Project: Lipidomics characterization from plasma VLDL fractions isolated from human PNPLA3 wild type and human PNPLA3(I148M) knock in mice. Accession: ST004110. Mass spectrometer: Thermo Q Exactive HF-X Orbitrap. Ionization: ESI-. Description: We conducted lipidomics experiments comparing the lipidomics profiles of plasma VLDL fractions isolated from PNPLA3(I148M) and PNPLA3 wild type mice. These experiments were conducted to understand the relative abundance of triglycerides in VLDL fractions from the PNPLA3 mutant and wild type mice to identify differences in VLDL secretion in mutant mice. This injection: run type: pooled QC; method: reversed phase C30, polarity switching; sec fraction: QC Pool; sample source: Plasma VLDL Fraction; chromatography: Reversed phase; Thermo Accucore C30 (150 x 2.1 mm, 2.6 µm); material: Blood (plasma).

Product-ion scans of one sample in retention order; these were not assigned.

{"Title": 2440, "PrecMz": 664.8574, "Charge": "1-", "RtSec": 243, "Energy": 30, "mzs": [425.1114,212.0571,212.0447,158.9746,115.9196,113.0356,100.9324,83.0588,66.9293,51.9604], "intensities": [17.3,47.2,100.0,45.9,72.4,18.8,46.3,20.6,16.6,21.3]}

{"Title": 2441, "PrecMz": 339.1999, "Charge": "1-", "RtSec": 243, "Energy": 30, "mzs": [339.2000,286.1328,202.0410,188.8843,64.0762,64.0742], "intensities": [100.0,4.0,3.5,3.4,4.7,4.3]}

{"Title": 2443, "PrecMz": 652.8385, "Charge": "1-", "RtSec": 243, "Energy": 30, "mzs": [641.7772,447.3360,377.2512,295.1978,216.8811,158.9747,117.1305,115.9198,100.9326,60.8957], "intensities": [21.0,17.6,18.1,18.2,17.3,67.0,17.8,100.0,49.6,17.2]}

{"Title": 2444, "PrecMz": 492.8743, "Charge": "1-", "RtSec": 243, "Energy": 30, "mzs": [439.7444,85.8935,79.1046,73.0238], "intensities": [100.0,95.8,88.0,85.7]}

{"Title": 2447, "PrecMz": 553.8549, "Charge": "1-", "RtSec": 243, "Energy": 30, "mzs": [459.8865,259.0526,164.1954,162.0924,154.0367,140.8481,122.1643,118.9452,117.9998,63.0336,61.9873,51.0272], "intensities": [19.9,17.3,16.2,17.3,16.1,14.5,14.6,17.4,19.1,15.2,100.0,15.5]}

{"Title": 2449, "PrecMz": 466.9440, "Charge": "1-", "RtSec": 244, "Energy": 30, "mzs": [418.8156,288.0396,284.1440,280.7161,252.7734,231.1806,215.2628,160.1201,148.0745], "intensities": [82.5,82.2,87.0,95.8,100.0,98.9,81.7,97.0,77.8]}

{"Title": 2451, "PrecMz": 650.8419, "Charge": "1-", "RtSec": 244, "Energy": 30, "mzs": [570.5426,471.4658,456.8608,408.3941,375.6619,326.2578,322.8707,318.2224,282.1001,210.2070,210.1942,158.9747,115.9197,100.9325,67.1005], "intensities": [9.5,8.4,8.0,7.8,8.6,9.2,10.1,8.1,8.5,100.0,44.4,18.2,30.2,16.9,7.6]}

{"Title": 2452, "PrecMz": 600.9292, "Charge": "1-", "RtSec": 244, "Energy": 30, "mzs": [395.2053,314.2176,218.2294,173.0396,134.9947,113.9782,94.0886,92.8736,77.0101], "intensities": [86.6,96.9,84.6,85.0,100.0,89.8,91.9,91.0,80.0]}

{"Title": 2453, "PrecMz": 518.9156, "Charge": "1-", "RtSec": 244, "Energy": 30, "mzs": [469.3862,427.1546,404.2144,321.3113,298.7750,102.0511,71.9323], "intensities": [98.2,89.2,97.8,100.0,83.3,85.0,80.2]}

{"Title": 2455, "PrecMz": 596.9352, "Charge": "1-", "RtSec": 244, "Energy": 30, "mzs": [547.3079,537.9404,246.0911,165.1442,160.0296,149.8105,141.8143,115.9199,111.0461,100.9324,74.9186,64.9945,63.9364], "intensities": [100.0,84.6,76.1,84.8,70.0,72.8,80.6,86.2,90.1,82.0,82.9,76.0,73.7]}

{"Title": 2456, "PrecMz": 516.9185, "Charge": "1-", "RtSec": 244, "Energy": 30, "mzs": [502.5399,284.1172,194.0001,172.0339,141.1175], "intensities": [100.0,86.4,91.6,80.6,73.1]}

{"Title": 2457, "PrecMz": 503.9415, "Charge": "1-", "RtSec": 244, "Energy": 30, "mzs": [472.4177,211.0695,182.0282,141.1732,141.0197,120.9936,111.0994,82.8659,61.9873,61.0328], "intensities": [34.5,31.9,37.8,36.3,34.9,35.1,36.1,34.3,100.0,38.8]}

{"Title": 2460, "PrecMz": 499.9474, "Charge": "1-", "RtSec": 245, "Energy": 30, "mzs": [213.9763,142.0683,69.0878,61.9873,50.0666], "intensities": [39.3,42.0,36.8,100.0,39.5]}

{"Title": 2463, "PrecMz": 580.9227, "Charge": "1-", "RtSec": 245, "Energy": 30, "mzs": [475.1927,430.6609,375.9051,342.1335,312.2625,290.1371,290.0428,263.2258,165.2108,162.0746,115.9196,72.8748,54.8912], "intensities": [87.2,75.4,68.5,72.3,72.3,90.6,89.6,69.3,69.3,71.2,100.0,78.0,76.2]}

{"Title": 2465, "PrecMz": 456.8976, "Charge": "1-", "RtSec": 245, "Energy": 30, "mzs": [335.8414,302.6021,214.7413,214.4804,214.4678,202.7539,169.9384,125.5297,120.3493,120.2908,78.1984,77.1768,75.5268,70.9851], "intensities": [24.8,39.6,24.9,100.0,52.6,23.0,24.2,28.3,23.0,24.1,21.0,24.5,23.5,27.1]}

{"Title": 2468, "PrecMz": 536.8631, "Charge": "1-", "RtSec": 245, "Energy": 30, "mzs": [328.1131,161.1766,112.9848,99.1105,82.9830,82.9591,61.9877], "intensities": [77.8,86.9,96.4,72.5,78.0,69.9,100.0]}

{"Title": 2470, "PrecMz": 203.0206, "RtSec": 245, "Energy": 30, "mzs": [161.0096,112.1026,99.9246,95.9328,72.9843,66.9361,59.9618,54.9432], "intensities": [100.0,8.3,10.7,9.4,9.3,9.4,9.9,9.1]}

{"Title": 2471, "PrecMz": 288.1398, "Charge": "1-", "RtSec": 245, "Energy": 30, "mzs": [247.7807,245.0854,234.2640,112.9847,79.9778,52.9558], "intensities": [26.1,100.0,24.6,30.7,24.4,26.0]}

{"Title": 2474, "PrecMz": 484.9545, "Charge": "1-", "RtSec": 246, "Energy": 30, "mzs": [341.0824,239.9171,191.1454,162.0783,104.9916,82.0484], "intensities": [83.0,88.8,78.9,100.0,88.4,78.0]}

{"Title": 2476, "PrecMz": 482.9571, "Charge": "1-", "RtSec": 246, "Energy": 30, "mzs": [188.1966,139.0159,130.8255,95.9861,56.9667], "intensities": [100.0,84.2,84.0,98.1,81.9]}

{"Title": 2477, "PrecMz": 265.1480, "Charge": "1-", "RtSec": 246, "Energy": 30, "mzs": [265.1479,214.4749,157.6018,137.1992,96.9591,93.3930,65.2584,61.7079,59.7193,52.2843,51.3180], "intensities": [100.0,27.3,6.8,5.7,16.6,5.9,7.5,5.8,6.4,6.1,6.0]}

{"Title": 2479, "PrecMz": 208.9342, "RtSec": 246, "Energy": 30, "mzs": [169.1133,112.9845,101.1074,61.9949], "intensities": [55.6,100.0,53.8,52.9]}

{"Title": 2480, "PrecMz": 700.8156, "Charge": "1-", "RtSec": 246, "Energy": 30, "mzs": [697.6245,671.8981,643.2845,560.1608,381.0758,341.3573,315.9302,218.0462,212.8636,210.1394,210.1266,209.7964,158.9746,125.9398,123.9610,115.9196,100.9326,97.0517,61.9888,56.0374,55.9488], "intensities": [11.2,10.8,10.6,12.1,10.7,11.2,11.2,9.8,9.9,100.0,62.3,9.3,14.2,10.9,9.7,35.2,22.8,9.1,12.5,9.2,10.0]}

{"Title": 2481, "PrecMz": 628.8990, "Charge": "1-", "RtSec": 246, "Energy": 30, "mzs": [600.8530,558.7663,447.2350,426.8386,387.3179,367.9669,292.3108,269.7119,242.0971,162.0842,115.9195,96.8864,76.0491,74.0145,62.9413,57.9575], "intensities": [89.6,85.0,78.0,74.6,81.9,74.9,76.8,72.3,80.3,83.9,100.0,72.8,68.2,70.2,65.8,74.8]}

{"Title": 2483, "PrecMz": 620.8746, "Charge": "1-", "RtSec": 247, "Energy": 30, "mzs": [603.9290,596.8352,582.3566,544.2707,451.1913,396.1520,245.0641,191.9735,172.0713,115.9198,100.9324], "intensities": [45.5,34.0,34.0,40.3,35.4,32.9,34.1,33.6,29.4,100.0,52.8]}

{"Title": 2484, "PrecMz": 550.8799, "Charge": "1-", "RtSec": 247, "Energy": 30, "mzs": [294.1905,210.1629,210.1511,168.9199,162.0845,161.9869,148.1734,126.8598], "intensities": [6.6,100.0,18.2,6.0,5.6,7.5,6.7,6.5]}

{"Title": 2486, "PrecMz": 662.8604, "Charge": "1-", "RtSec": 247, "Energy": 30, "mzs": [645.6072,494.1782,287.2378,245.0761,185.8365,115.9198,100.9324,51.0091], "intensities": [93.1,72.5,71.2,76.3,81.0,100.0,88.4,67.8]}

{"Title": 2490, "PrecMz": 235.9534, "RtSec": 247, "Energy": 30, "mzs": [184.9785,175.0406,162.1091,151.1623,112.9978,100.8858,61.9872], "intensities": [8.1,8.7,9.1,8.6,9.0,8.3,100.0]}

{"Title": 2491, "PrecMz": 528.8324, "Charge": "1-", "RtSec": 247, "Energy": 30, "mzs": [459.2098,389.4494,369.1888,170.0166,160.0694,149.0719,147.8524,108.9786], "intensities": [75.0,66.9,72.9,100.0,93.6,70.2,80.9,74.9]}

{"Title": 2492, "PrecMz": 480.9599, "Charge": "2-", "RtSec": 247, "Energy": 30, "mzs": [845.9711,758.9207,540.3943,500.5859,439.3344,357.4876,302.5941,284.2679,243.2493,214.4772,209.6124,194.0348,156.6542,149.8252,146.0093,131.2228,95.8343,93.0251,82.5561,76.1781,70.3932], "intensities": [24.4,25.0,20.8,24.4,21.1,20.6,28.7,49.9,19.4,100.0,24.1,21.5,18.2,18.3,23.4,20.6,19.9,22.7,19.3,31.5,20.8]}

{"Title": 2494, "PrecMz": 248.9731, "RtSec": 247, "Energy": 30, "mzs": [248.9731,210.1659], "intensities": [100.0,1.2]}

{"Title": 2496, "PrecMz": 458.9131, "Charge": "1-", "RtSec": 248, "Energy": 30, "mzs": [377.5062,311.4820,302.6003,266.6448,214.4873,214.4759,198.4105,157.6910,131.6488,127.2195,121.8185,115.7706,87.1873,60.5723,52.8493,51.1770], "intensities": [25.5,25.4,39.8,24.1,40.2,100.0,22.5,26.1,27.4,23.1,26.6,23.4,22.6,23.6,26.6,25.4]}

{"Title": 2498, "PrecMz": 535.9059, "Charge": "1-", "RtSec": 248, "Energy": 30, "mzs": [462.3034,302.5909,299.5054,269.5331,210.3728,210.3642,210.3513,141.2718,111.6278,103.4195,81.3628,81.0478,80.7750,80.4781,62.8176,61.9872,57.5033], "intensities": [13.5,35.3,13.8,15.0,20.0,100.0,88.0,13.4,15.1,14.1,14.1,12.5,14.3,12.2,13.6,85.8,13.4]}

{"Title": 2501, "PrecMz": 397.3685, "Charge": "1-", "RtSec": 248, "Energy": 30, "mzs": [397.3699,379.1969,180.8955,102.0190,88.0354,63.0433,59.0127], "intensities": [100.0,37.7,37.0,32.7,38.5,33.0,81.8]}

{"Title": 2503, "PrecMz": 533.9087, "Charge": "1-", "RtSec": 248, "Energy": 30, "mzs": [482.3114,309.2821,219.8109,121.0501,87.8675,61.9873], "intensities": [13.0,21.9,11.9,11.6,10.9,100.0]}

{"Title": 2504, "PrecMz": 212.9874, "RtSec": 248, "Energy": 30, "mzs": [180.9067,176.9485,168.9886,166.9930,164.0178,128.0092,118.9233,112.9845,90.0032,71.0495,68.9947], "intensities": [5.7,5.1,33.3,4.1,3.7,100.0,13.0,32.9,3.3,3.2,7.9]}

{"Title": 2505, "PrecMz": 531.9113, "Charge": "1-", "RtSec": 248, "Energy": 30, "mzs": [477.3190,471.4383,456.8784,437.7322,172.1064,61.9872], "intensities": [37.5,39.6,46.7,42.3,34.3,100.0]}

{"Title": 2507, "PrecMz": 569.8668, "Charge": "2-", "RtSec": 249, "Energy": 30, "mzs": [1082.2576,752.2194,750.6151,510.3464,509.3449,433.6110,349.6775,343.2558,302.6003,298.8327,289.8304,285.2709,284.2678,283.2640,245.7365,236.3237,227.3241,224.0690,210.3119,210.3051,210.2931,197.7311,163.7428,162.1455,124.5529,90.4539,85.8657,80.4892], "intensities": [4.5,5.4,4.7,7.1,37.8,4.3,4.4,4.9,18.7,4.4,4.6,18.6,100.0,55.6,5.1,4.2,4.8,9.0,15.6,45.2,24.9,4.2,4.7,4.1,4.9,4.1,3.9,4.3]}

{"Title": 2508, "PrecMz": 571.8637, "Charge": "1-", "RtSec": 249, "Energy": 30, "mzs": [240.0011,210.2437,210.2320,210.2243,99.0731,61.9873,57.8895], "intensities": [6.5,100.0,13.0,15.8,6.5,26.8,5.9]}

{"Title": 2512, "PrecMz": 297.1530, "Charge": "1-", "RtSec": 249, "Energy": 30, "mzs": [297.1530,290.0501,215.0609,162.1469,95.8711,94.0536,82.9497], "intensities": [100.0,2.3,2.1,3.5,2.0,1.9,2.1]}

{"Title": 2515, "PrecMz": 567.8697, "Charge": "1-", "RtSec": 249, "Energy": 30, "mzs": [544.1284,508.3411,313.2029,283.2643,242.0801,224.0691,202.9930,153.1359,152.9946,65.9387,61.9873], "intensities": [1.4,11.1,1.1,100.0,2.9,11.1,1.4,1.2,1.1,1.2,5.5]}

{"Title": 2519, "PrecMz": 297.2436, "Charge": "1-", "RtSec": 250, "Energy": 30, "mzs": [297.2429,232.9244,209.8683,197.1462,184.9600,148.8612,142.8747,135.0204,125.9950,92.9485], "intensities": [100.0,15.3,11.0,10.1,11.2,10.5,11.9,13.3,13.0,12.5]}

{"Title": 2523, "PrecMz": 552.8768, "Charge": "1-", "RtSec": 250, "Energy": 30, "mzs": [545.2960,487.4356,442.7522,361.2685,278.0680,230.2684,213.0076,184.8320,65.0756,53.9765], "intensities": [16.2,16.4,18.2,14.9,18.1,15.2,100.0,15.5,15.1,16.0]}

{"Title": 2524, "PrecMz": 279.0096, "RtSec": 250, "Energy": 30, "mzs": [235.1361,232.9243,192.9714,192.0451,189.0057,180.9403,128.0091,127.8436,64.9051], "intensities": [7.1,14.5,6.4,6.7,6.0,6.7,100.0,7.0,5.8]}

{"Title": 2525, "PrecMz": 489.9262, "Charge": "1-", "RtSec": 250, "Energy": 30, "mzs": [486.3985,373.6547,270.8543,155.1646,147.0202,65.0063,64.0765,61.9873], "intensities": [32.3,31.7,32.4,33.7,30.0,27.9,32.8,100.0]}

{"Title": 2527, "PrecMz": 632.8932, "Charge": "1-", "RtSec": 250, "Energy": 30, "mzs": [499.6115,463.5471,342.0374,316.1070,291.8344,210.1567,210.1386,210.1190,210.0985,175.0847,158.9748,115.9196,103.1362,100.9325,96.0403], "intensities": [19.2,23.4,21.9,19.9,17.2,20.8,35.7,100.0,25.5,20.5,58.2,74.8,15.7,43.1,17.0]}

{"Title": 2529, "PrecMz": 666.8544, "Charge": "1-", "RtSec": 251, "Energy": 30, "mzs": [481.4418,361.8730,300.0075,289.9390,281.0930,224.9075,210.1312,158.9746,149.0555,115.9198,100.9325,84.8837,52.0501], "intensities": [7.0,8.3,8.1,7.2,6.2,7.8,100.0,25.0,6.5,41.6,26.8,6.1,6.1]}

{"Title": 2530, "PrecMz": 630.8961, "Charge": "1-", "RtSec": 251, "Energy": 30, "mzs": [433.9911,383.9510,334.3563,323.7177,313.2146,311.1045,294.0011,283.2943,270.2332,204.0103,192.0565,158.9745,144.8531,134.8655,115.9196,100.9324,93.0548], "intensities": [45.1,44.6,42.7,48.7,44.6,45.2,45.1,43.3,44.8,43.2,40.0,100.0,42.0,42.3,60.9,81.4,44.7]}

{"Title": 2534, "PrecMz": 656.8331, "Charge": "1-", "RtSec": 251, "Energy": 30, "mzs": [479.7976,455.9495,386.2301,332.7479,306.0264,210.2217,210.2090,210.1980,210.1837,192.2253,115.9197], "intensities": [13.6,12.8,12.0,14.2,12.8,21.9,99.5,100.0,28.4,11.9,20.9]}

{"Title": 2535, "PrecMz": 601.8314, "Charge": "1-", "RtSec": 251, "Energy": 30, "mzs": [564.6038,345.0275,310.7367,147.1857,86.0548,61.9873], "intensities": [63.0,60.7,59.6,52.8,46.3,100.0]}

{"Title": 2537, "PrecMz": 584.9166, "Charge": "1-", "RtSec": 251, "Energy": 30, "mzs": [323.7708,210.2637,210.2464,158.9743,128.9595,115.9196,100.9323,83.0385,81.0570,70.9407], "intensities": [6.6,100.0,13.3,7.3,6.1,10.9,14.5,5.9,5.8,6.5]}
